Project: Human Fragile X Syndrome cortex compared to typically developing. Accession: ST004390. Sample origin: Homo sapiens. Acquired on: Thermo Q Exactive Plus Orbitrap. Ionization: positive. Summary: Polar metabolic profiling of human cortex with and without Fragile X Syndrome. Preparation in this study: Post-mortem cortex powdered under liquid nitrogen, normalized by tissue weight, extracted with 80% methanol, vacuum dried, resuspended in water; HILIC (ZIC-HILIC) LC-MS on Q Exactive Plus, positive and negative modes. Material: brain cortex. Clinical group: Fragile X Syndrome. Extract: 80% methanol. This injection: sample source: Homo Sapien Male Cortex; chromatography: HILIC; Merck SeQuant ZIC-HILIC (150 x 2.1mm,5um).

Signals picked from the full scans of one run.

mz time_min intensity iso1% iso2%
233.113 7.76 3.1e5 - -
183.086 7.76 2.6e5 - -
129.055 7.76 2.4e5 - -
210.097 7.76 2.0e5 - -
337.160 7.76 1.4e5 - -
284.197 7.76 1.4e5 - -
83.050 7.76 1.2e5 - -
165.076 7.76 1.2e5 - -
690.202 7.76 9.4e4 - -
144.138 7.76 7.8e4 - -
212.085 7.76 7.7e4 - -
128.071 7.79 2.5e5 - -
275.095 7.79 2.3e5 - -
355.170 7.79 1.7e5 - -
308.091 7.79 1.6e5 - -
147.065 7.79 1.2e5 - -
303.119 7.79 1.1e5 - -
261.175 7.79 6.6e4 - -
332.095 7.81 6.5e5 - -
263.074 7.81 3.5e5 - -
320.053 7.81 2.4e5 - -
747.968 7.81 1.0e5 - -
291.137 7.81 9.4e4 - -
269.211 7.84 1.4e5 - -
228.108 7.84 9.3e4 - -
337.079 7.86 5.6e5 24 -
275.160 7.86 4.8e5 - -
251.123 7.86 3.5e5 - -
146.081 7.86 2.1e5 - -
312.117 7.86 1.4e5 - -
111.044 7.86 1.3e5 - -
259.108 7.88 4.8e5 - -
361.087 7.88 3.3e5 - -
163.112 7.88 2.4e5 - -
219.134 7.88 1.6e5 - -
185.111 7.91 5.0e5 - -
164.029 7.91 3.1e5 - -
348.070 7.93 6.4e5 - -
95.061 7.93 5.2e5 - -
157.074 7.93 5.0e5 - -
